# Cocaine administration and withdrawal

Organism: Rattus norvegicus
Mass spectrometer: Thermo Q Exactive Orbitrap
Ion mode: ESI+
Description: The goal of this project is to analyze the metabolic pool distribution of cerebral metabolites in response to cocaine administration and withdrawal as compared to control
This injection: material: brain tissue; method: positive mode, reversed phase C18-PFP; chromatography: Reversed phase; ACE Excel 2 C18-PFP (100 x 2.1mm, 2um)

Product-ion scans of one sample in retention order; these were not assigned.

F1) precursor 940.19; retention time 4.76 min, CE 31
m_z = np.array([730.44, 798.90, 827.78, 895.88, 896.77, 910.60, 920.40, 921.37, 922.45, 923.42])
h = np.array([55, 40, 43, 55, 46, 41, 49, 93, 100, 87])

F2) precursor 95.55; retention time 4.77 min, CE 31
m_z = np.array([63.25, 67.23, 68.26, 77.32])
h = np.array([56, 100, 68, 33])

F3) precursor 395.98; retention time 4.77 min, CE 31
m_z = np.array([153.00, 264.14, 264.98, 350.18, 351.96, 362.93, 364.04, 367.10, 368.94, 377.05])
h = np.array([100, 25, 49, 24, 29, 22, 28, 42, 26, 86])

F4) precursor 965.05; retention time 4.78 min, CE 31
m_z = np.array([822.24, 855.43, 865.34, 919.94, 938.62, 945.67, 946.55, 947.57, 948.51, 955.24])
h = np.array([37, 43, 62, 45, 69, 72, 100, 99, 47, 53])

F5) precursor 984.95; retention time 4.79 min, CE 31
m_z = np.array([718.50, 855.47, 949.84, 950.79, 955.80, 957.04, 965.95, 966.95, 968.86, 974.20])
h = np.array([45, 28, 100, 33, 60, 49, 70, 69, 30, 56])

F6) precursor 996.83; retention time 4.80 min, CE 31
m_z = np.array([498.89, 818.28, 902.26, 924.86, 962.68, 968.34, 977.27, 978.44, 980.90, 985.59])
h = np.array([20, 23, 18, 23, 23, 18, 40, 100, 31, 17])

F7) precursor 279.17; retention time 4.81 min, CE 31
m_z = np.array([201.02, 202.13, 219.07, 279.10])
h = np.array([100, 12, 4, 8])

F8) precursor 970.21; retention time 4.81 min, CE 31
m_z = np.array([633.07, 842.50, 898.57, 900.70, 933.44, 941.07, 950.60, 951.59, 952.23, 961.74])
h = np.array([18, 19, 33, 27, 21, 23, 42, 100, 40, 25])

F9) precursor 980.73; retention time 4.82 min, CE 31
m_z = np.array([522.44, 705.26, 769.28, 788.01, 902.64, 950.69, 953.26, 953.89, 962.58, 963.48])
h = np.array([23, 24, 22, 28, 27, 28, 33, 40, 100, 47])

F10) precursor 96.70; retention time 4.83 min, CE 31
m_z = np.array([55.16, 67.03, 69.12, 79.12, 80.66])
h = np.array([99, 10, 89, 100, 9])

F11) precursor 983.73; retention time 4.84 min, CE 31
m_z = np.array([724.33, 899.60, 909.06, 913.54, 964.93, 965.72, 966.32, 967.35, 968.76, 970.72])
h = np.array([11, 12, 15, 13, 100, 29, 13, 13, 18, 21])

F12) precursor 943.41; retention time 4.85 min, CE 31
m_z = np.array([716.25, 898.49, 900.40, 909.02, 914.60, 924.33, 925.41, 926.33, 930.71, 933.80])
h = np.array([21, 27, 28, 25, 26, 100, 55, 32, 34, 28])

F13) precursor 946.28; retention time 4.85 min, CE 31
m_z = np.array([799.86, 889.74, 906.08, 909.47, 910.70, 927.06, 927.76, 928.47, 929.73, 934.12])
h = np.array([34, 23, 20, 24, 20, 30, 44, 40, 25, 100])

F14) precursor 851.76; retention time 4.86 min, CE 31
m_z = np.array([594.14, 777.74, 824.04, 833.31, 834.63, 835.25, 836.02, 837.08, 839.96, 841.47])
h = np.array([20, 31, 83, 57, 48, 100, 49, 24, 28, 68])

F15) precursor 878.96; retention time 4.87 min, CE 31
m_z = np.array([795.74, 804.86, 815.42, 824.17, 835.02, 837.30, 845.86, 846.56, 852.63, 860.30])
h = np.array([21, 29, 21, 24, 22, 100, 25, 43, 46, 24])

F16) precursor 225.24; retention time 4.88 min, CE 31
m_z = np.array([100.09, 143.10])
h = np.array([100, 7])

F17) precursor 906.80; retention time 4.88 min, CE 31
m_z = np.array([860.33, 864.18, 875.38, 876.34, 878.28, 879.11, 884.65, 885.95, 886.78, 890.99])
h = np.array([50, 77, 47, 55, 100, 50, 46, 70, 59, 46])

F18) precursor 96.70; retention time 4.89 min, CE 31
m_z = np.array([55.20, 67.23, 69.18, 79.08])
h = np.array([96, 4, 100, 49])

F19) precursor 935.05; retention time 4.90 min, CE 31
m_z = np.array([854.36, 864.20, 872.94, 883.66, 884.52, 886.29, 902.64, 906.09, 907.01, 913.17])
h = np.array([37, 79, 58, 41, 41, 40, 73, 94, 81, 100])

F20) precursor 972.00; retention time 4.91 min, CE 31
m_z = np.array([864.67, 867.61, 916.81, 933.37, 947.95, 949.51, 953.85, 955.17, 956.55, 960.86])
h = np.array([29, 24, 24, 31, 32, 55, 28, 100, 54, 39])

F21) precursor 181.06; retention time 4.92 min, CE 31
m_z = np.array([132.33, 133.17, 134.11, 135.08, 149.10, 162.01, 163.06])
h = np.array([6, 61, 100, 23, 11, 5, 6])

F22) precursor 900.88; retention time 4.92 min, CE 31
m_z = np.array([758.04, 869.44, 874.18, 878.48, 879.98, 880.71, 881.58, 882.49, 883.51, 890.16])
h = np.array([33, 23, 100, 46, 21, 78, 22, 23, 19, 25])

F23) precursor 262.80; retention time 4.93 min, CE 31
m_z = np.array([198.02, 229.94, 231.00, 244.11, 245.17, 247.80, 249.03])
h = np.array([6, 100, 10, 9, 9, 36, 4])

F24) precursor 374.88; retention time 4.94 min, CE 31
m_z = np.array([342.02, 343.03, 359.73, 360.88])
h = np.array([100, 20, 55, 8])

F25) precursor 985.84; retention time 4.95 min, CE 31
m_z = np.array([805.36, 860.32, 931.47, 943.57, 954.30, 967.47, 968.51, 969.53, 974.91, 986.16])
h = np.array([42, 40, 66, 54, 43, 57, 39, 100, 54, 97])

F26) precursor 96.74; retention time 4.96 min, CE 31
m_z = np.array([55.03, 67.54, 69.01, 77.00, 79.07])
h = np.array([100, 18, 82, 8, 80])

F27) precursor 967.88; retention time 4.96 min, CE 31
m_z = np.array([782.98, 864.26, 936.81, 938.51, 939.52, 946.13, 949.52, 953.30, 954.73, 955.88])
h = np.array([21, 27, 21, 100, 37, 27, 35, 29, 87, 73])

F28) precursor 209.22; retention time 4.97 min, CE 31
m_z = np.array([194.11, 195.11, 209.14])
h = np.array([100, 12, 56])

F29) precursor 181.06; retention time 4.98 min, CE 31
m_z = np.array([132.16, 133.15, 134.14, 135.11, 149.02, 161.97, 163.06])
h = np.array([4, 63, 100, 24, 7, 4, 6])

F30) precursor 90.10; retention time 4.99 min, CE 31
m_z = np.array([61.30, 62.10, 72.10])
h = np.array([19, 18, 100])

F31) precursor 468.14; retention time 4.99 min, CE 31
m_z = np.array([393.37, 396.17, 405.95, 422.10, 424.14, 435.10, 439.03, 449.24, 453.02, 468.33])
h = np.array([73, 48, 59, 54, 48, 100, 52, 83, 59, 55])

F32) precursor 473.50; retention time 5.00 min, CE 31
m_z = np.array([225.46, 285.32, 414.06, 415.16, 417.41, 440.93, 442.04, 454.43, 455.23, 473.42])
h = np.array([33, 37, 38, 33, 38, 100, 95, 83, 44, 46])

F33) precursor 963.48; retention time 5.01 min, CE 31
m_z = np.array([659.58, 702.55, 909.37, 914.15, 931.62, 940.05, 943.73, 944.93, 946.95, 963.52])
h = np.array([18, 13, 100, 64, 38, 13, 19, 11, 16, 15])

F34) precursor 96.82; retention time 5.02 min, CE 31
m_z = np.array([55.11, 57.37, 67.06, 69.12, 79.10])
h = np.array([100, 5, 12, 100, 57])

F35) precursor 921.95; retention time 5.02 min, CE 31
m_z = np.array([687.73, 789.55, 792.38, 891.68, 895.31, 902.47, 903.65, 904.80, 906.73, 921.66])
h = np.array([31, 24, 15, 14, 14, 27, 49, 26, 42, 100])

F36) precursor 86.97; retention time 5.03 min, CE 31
m_z = np.array([55.12, 57.07, 69.11])
h = np.array([49, 6, 100])

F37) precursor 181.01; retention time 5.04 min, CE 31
m_z = np.array([132.24, 133.11, 134.13, 135.09, 148.96, 162.02, 163.04])
h = np.array([4, 61, 100, 19, 9, 4, 8])

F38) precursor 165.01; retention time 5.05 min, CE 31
m_z = np.array([132.08, 133.09])
h = np.array([7, 100])

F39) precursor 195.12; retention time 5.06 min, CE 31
m_z = np.array([167.08])
h = np.array([100])

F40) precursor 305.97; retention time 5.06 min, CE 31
m_z = np.array([245.12, 271.18, 272.92, 274.12, 275.15, 277.02, 277.93, 287.08, 287.97, 288.91])
h = np.array([18, 35, 50, 18, 27, 29, 17, 64, 21, 100])

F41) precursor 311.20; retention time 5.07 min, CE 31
m_z = np.array([167.24, 265.12, 266.95, 278.19, 279.14, 292.15, 293.22, 294.34, 296.90, 311.33])
h = np.array([28, 17, 18, 37, 45, 19, 100, 35, 19, 33])

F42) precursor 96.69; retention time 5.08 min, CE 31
m_z = np.array([55.11, 69.12, 79.13])
h = np.array([98, 85, 100])

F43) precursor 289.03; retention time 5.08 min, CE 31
m_z = np.array([118.16, 144.11, 270.23, 271.23])
h = np.array([11, 8, 100, 21])

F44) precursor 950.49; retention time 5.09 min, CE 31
m_z = np.array([688.78, 830.24, 882.02, 886.92, 913.73, 919.52, 931.52, 932.31, 940.44, 950.65])
h = np.array([64, 50, 59, 73, 52, 85, 75, 83, 52, 100])

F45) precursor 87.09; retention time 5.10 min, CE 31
m_z = np.array([55.05, 57.16, 69.07])
h = np.array([92, 10, 100])

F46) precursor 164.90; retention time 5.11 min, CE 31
m_z = np.array([132.06, 132.96])
h = np.array([12, 100])

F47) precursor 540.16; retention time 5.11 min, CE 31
m_z = np.array([411.41, 467.60, 479.34, 503.42, 507.36, 508.29, 509.42, 521.28, 522.27, 523.31])
h = np.array([32, 41, 37, 35, 92, 47, 53, 100, 39, 88])

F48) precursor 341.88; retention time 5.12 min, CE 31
m_z = np.array([325.03])
h = np.array([100])

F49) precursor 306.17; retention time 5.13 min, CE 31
m_z = np.array([145.04, 288.86])
h = np.array([6, 100])

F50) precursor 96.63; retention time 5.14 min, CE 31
m_z = np.array([55.16, 69.03, 78.98, 79.61])
h = np.array([62, 100, 89, 6])

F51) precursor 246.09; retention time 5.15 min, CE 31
m_z = np.array([199.06, 201.03, 203.02, 213.03, 214.06, 214.96, 217.14, 227.11, 228.19, 229.09])
h = np.array([44, 41, 31, 57, 31, 45, 29, 65, 100, 89])

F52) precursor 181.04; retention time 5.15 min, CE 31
m_z = np.array([132.12, 133.17, 134.10, 135.08, 163.12])
h = np.array([4, 66, 100, 22, 8])

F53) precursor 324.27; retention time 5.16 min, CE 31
m_z = np.array([100.10, 113.14, 221.24, 262.30, 280.29, 286.35, 287.33, 288.30, 305.28, 306.29])
h = np.array([32, 10, 11, 7, 9, 6, 19, 21, 30, 100])

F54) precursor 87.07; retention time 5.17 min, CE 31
m_z = np.array([55.13, 57.17, 69.16])
h = np.array([100, 11, 63])

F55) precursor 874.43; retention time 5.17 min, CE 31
m_z = np.array([283.20, 785.28, 827.24, 840.58, 841.55, 842.27, 843.23, 855.39, 856.47, 864.58])
h = np.array([25, 20, 29, 45, 45, 31, 27, 53, 100, 25])

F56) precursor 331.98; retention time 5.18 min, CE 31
m_z = np.array([297.11, 299.09, 313.14, 314.13, 315.10])
h = np.array([100, 5, 7, 4, 7])

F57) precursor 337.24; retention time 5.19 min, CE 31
m_z = np.array([249.26, 263.22, 277.05, 291.09, 304.17, 305.02, 306.74, 318.44, 319.25, 320.37])
h = np.array([16, 63, 15, 21, 17, 100, 20, 21, 87, 23])

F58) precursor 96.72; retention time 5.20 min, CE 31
m_z = np.array([55.19, 68.05, 69.14, 79.05])
h = np.array([100, 15, 43, 43])

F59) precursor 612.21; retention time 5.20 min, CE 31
m_z = np.array([354.74, 355.94, 565.38, 566.29, 579.38, 581.32, 590.77, 593.38, 594.77, 595.62])
h = np.array([35, 56, 44, 27, 39, 48, 35, 70, 100, 31])

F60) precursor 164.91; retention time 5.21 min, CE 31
m_z = np.array([132.06, 132.96])
h = np.array([14, 100])

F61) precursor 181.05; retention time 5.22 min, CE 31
m_z = np.array([116.06, 132.25, 133.16, 134.13, 135.12, 163.09])
h = np.array([10, 5, 66, 100, 21, 5])

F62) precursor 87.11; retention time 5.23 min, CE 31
m_z = np.array([55.08, 57.20, 69.09])
h = np.array([100, 9, 80])

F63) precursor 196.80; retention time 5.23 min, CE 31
m_z = np.array([137.13, 151.19, 154.16, 163.94, 165.04, 167.08, 168.09, 169.16, 178.06, 179.06])
h = np.array([26, 16, 20, 57, 36, 41, 21, 15, 72, 100])

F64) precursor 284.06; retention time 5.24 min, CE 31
m_z = np.array([237.02, 239.11, 247.20, 249.11, 251.07, 251.99, 264.74, 265.35, 266.14, 267.08])
h = np.array([19, 18, 18, 66, 51, 30, 17, 100, 38, 36])

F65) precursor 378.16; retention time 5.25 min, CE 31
m_z = np.array([144.93, 216.12, 216.86, 289.05, 360.87])
h = np.array([24, 4, 12, 28, 100])

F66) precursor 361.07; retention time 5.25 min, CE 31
m_z = np.array([271.12, 287.37, 288.18, 291.24, 303.09, 315.39, 329.23, 331.66, 343.73, 361.19])
h = np.array([14, 13, 11, 11, 11, 11, 12, 32, 15, 100])

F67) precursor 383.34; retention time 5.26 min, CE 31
m_z = np.array([147.09, 164.27, 290.01, 311.27, 317.10, 319.11, 350.85, 363.94, 365.35, 383.39])
h = np.array([12, 14, 10, 29, 7, 62, 19, 5, 50, 100])

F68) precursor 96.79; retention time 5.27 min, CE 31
m_z = np.array([55.22, 67.17, 69.15, 79.08, 80.14, 82.18])
h = np.array([100, 25, 92, 23, 38, 19])

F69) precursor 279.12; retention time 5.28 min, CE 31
m_z = np.array([149.04, 204.86])
h = np.array([24, 100])

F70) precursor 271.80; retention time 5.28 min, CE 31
m_z = np.array([199.13, 211.08, 215.20, 225.13, 226.21, 229.17, 239.06, 240.24, 253.11, 254.10])
h = np.array([10, 8, 8, 100, 17, 9, 23, 9, 78, 31])

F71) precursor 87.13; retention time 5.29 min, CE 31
m_z = np.array([55.05, 57.18, 69.15])
h = np.array([100, 7, 68])

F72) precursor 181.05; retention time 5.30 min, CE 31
m_z = np.array([116.08, 132.33, 133.15, 134.13, 135.11, 149.10, 162.00, 163.09])
h = np.array([7, 5, 63, 100, 21, 4, 4, 7])

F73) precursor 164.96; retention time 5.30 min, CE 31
m_z = np.array([132.01, 132.96, 133.98])
h = np.array([25, 100, 8])

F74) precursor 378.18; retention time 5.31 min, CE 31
m_z = np.array([144.96, 216.73, 289.05, 360.91])
h = np.array([25, 15, 31, 100])

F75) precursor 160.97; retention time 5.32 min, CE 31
m_z = np.array([117.03, 128.08, 128.99, 143.07])
h = np.array([8, 10, 100, 10])

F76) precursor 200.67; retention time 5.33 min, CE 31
m_z = np.array([143.17, 154.00, 155.09, 159.04, 164.12, 168.08, 169.05, 173.10, 182.03, 183.06])
h = np.array([47, 100, 15, 10, 16, 24, 37, 6, 26, 43])

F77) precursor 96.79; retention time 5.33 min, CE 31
m_z = np.array([55.10, 68.57, 69.18, 79.21, 80.10, 96.76])
h = np.array([77, 58, 87, 100, 13, 34])

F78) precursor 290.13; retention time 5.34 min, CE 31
m_z = np.array([214.96, 228.00, 229.03, 233.08, 242.96, 244.06, 257.00, 259.08, 271.16, 272.95])
h = np.array([5, 6, 4, 4, 5, 4, 9, 5, 15, 100])

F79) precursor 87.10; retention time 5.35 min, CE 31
m_z = np.array([55.11, 57.14, 69.13])
h = np.array([100, 8, 58])

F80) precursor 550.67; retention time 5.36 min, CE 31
m_z = np.array([298.38, 299.36, 519.36, 531.54, 533.21, 550.71])
h = np.array([24, 3, 1, 1, 1, 100])

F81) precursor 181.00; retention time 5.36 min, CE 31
m_z = np.array([133.07, 134.11, 135.10, 149.08, 163.09])
h = np.array([64, 100, 18, 6, 9])

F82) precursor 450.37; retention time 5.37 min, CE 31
m_z = np.array([144.99, 216.71, 288.33, 289.11, 337.19, 361.12, 432.31, 432.97])
h = np.array([21, 14, 5, 36, 5, 7, 11, 100])

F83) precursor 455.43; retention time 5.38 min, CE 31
m_z = np.array([195.76, 219.74, 234.69, 388.95, 409.28, 423.15, 431.96, 437.19, 446.26, 455.53])
h = np.array([11, 12, 20, 23, 25, 41, 17, 100, 13, 74])

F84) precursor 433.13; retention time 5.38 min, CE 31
m_z = np.array([144.70, 334.27, 373.12, 389.76, 391.82, 400.93, 414.07, 415.32, 416.57, 424.13])
h = np.array([31, 31, 49, 45, 67, 79, 79, 100, 45, 73])

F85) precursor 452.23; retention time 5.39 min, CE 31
m_z = np.array([144.94, 146.07, 216.79, 289.15, 290.03, 361.96, 433.93])
h = np.array([9, 4, 6, 14, 15, 5, 100])

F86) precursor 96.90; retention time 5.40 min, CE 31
m_z = np.array([69.30])
h = np.array([100])

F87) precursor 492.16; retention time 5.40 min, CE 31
m_z = np.array([427.09, 431.29, 458.91, 459.63, 460.60, 473.27, 474.27, 475.23, 482.58, 483.53])
h = np.array([71, 27, 100, 30, 42, 67, 77, 45, 30, 28])

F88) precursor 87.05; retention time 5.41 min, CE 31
m_z = np.array([55.07, 57.19, 69.09])
h = np.array([100, 8, 50])

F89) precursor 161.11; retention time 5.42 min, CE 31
m_z = np.array([117.05, 128.97, 143.05])
h = np.array([5, 100, 5])

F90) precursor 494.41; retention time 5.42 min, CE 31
m_z = np.array([184.13, 476.34])
h = np.array([34, 100])

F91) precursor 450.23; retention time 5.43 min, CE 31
m_z = np.array([145.04, 216.76, 288.88, 360.61, 432.94])
h = np.array([21, 13, 39, 5, 100])

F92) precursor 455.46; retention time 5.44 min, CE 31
m_z = np.array([283.22, 318.19, 423.09, 436.55, 437.20, 438.18])
h = np.array([5, 4, 11, 21, 100, 20])

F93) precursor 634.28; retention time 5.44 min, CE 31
m_z = np.array([291.25, 335.05, 491.16, 617.17])
h = np.array([6, 4, 5, 100])

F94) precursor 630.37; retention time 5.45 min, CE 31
m_z = np.array([311.34, 341.33, 342.40, 585.51, 597.45, 598.50, 599.66, 611.46, 612.50, 613.43])
h = np.array([22, 47, 18, 20, 41, 26, 33, 70, 79, 100])

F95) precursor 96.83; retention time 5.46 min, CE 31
m_z = np.array([55.05, 69.28, 79.36, 81.59, 96.95])
h = np.array([100, 73, 56, 80, 32])

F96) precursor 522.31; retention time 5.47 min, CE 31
m_z = np.array([216.83, 288.25, 288.96, 360.97, 391.28, 432.99, 503.42, 504.94])
h = np.array([12, 7, 40, 11, 6, 10, 11, 100])

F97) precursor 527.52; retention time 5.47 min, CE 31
m_z = np.array([322.28, 327.28, 455.29, 481.17, 482.20, 502.35, 506.50, 508.93, 510.18, 527.35])
h = np.array([19, 20, 17, 68, 19, 15, 15, 100, 13, 73])

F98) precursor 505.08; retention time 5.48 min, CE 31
m_z = np.array([282.19, 370.94, 417.54, 461.36, 463.26, 472.35, 473.30, 476.26, 477.53, 487.11])
h = np.array([38, 38, 63, 96, 52, 58, 75, 38, 63, 100])

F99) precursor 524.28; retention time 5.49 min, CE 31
m_z = np.array([216.77, 288.99, 289.93, 361.95, 433.23, 434.12, 505.35, 506.03, 506.99])
h = np.array([9, 20, 24, 10, 4, 7, 18, 100, 12])

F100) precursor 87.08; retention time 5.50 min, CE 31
m_z = np.array([55.08, 57.06, 69.02])
h = np.array([100, 9, 59])

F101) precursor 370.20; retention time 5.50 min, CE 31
m_z = np.array([161.21, 203.20, 215.27, 229.19, 243.20, 259.24, 261.25, 310.96, 352.56, 353.24])
h = np.array([53, 36, 49, 49, 78, 40, 44, 40, 57, 100])

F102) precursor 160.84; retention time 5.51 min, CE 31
m_z = np.array([114.18, 117.06, 118.15, 128.00, 128.98, 133.07, 142.10, 143.15, 144.08])
h = np.array([6, 17, 4, 17, 100, 5, 10, 17, 5])

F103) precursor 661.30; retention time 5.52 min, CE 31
m_z = np.array([520.46, 643.29])
h = np.array([100, 31])

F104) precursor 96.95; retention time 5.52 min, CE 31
m_z = np.array([55.01, 69.19, 79.15, 96.86])
h = np.array([84, 79, 100, 18])

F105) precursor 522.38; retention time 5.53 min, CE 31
m_z = np.array([184.07, 216.74, 288.26, 288.95, 360.76, 432.98, 504.09, 504.89])
h = np.array([37, 11, 5, 38, 11, 10, 17, 100])

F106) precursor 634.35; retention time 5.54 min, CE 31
m_z = np.array([311.30, 502.50, 587.34, 601.28, 602.23, 603.41, 604.36, 615.46, 616.66, 617.56])
h = np.array([21, 20, 34, 58, 45, 53, 22, 100, 46, 40])

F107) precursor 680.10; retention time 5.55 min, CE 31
m_z = np.array([349.76, 371.25, 618.95, 634.46, 647.47, 648.67, 660.53, 661.51, 662.74, 678.51])
h = np.array([21, 20, 26, 23, 85, 56, 50, 100, 68, 74])

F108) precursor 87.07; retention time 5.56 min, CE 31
m_z = np.array([55.08, 57.16, 69.06])
h = np.array([100, 8, 64])

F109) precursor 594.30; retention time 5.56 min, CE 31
m_z = np.array([216.76, 288.27, 288.95, 360.85, 432.23, 432.93, 504.89, 576.46, 577.15])
h = np.array([15, 9, 70, 23, 7, 22, 16, 23, 100])

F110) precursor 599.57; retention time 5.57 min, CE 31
m_z = np.array([217.03, 289.74, 339.49, 439.48, 525.35, 527.65, 543.75, 581.18, 582.15, 599.38])
h = np.array([28, 20, 37, 19, 23, 26, 15, 100, 21, 94])

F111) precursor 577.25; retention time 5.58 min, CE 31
m_z = np.array([239.16, 253.45, 427.15, 515.86, 520.34, 544.66, 559.30, 561.35, 564.81, 577.46])
h = np.array([18, 15, 22, 22, 31, 100, 22, 16, 15, 21])

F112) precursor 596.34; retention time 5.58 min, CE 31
m_z = np.array([288.92, 289.94, 360.86, 361.91, 432.93, 433.93, 505.97, 576.66, 577.34, 578.04])
h = np.array([36, 22, 10, 11, 9, 12, 10, 6, 25, 100])

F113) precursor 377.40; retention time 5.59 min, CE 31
m_z = np.array([161.18, 240.41, 249.30, 304.45, 319.34, 332.51, 344.36, 345.32, 349.73, 359.17])
h = np.array([18, 24, 19, 27, 22, 21, 21, 100, 25, 38])

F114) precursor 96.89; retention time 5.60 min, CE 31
m_z = np.array([54.96, 68.96, 79.12])
h = np.array([100, 82, 64])

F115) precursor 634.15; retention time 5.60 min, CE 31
m_z = np.array([264.33, 575.02, 599.52, 600.65, 601.51, 602.86, 614.68, 615.49, 616.55, 617.51])
h = np.array([29, 46, 34, 30, 69, 48, 94, 44, 52, 100])

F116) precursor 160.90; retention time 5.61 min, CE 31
m_z = np.array([117.01, 128.22, 129.01, 143.03])
h = np.array([6, 10, 100, 10])

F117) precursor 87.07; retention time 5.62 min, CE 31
m_z = np.array([55.06, 57.14, 69.06])
h = np.array([100, 15, 60])

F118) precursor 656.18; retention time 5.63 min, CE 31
m_z = np.array([453.05, 595.56, 596.50, 610.99, 623.31, 624.43, 625.60, 637.41, 639.42, 644.95])
h = np.array([14, 14, 17, 14, 100, 29, 23, 43, 34, 14])
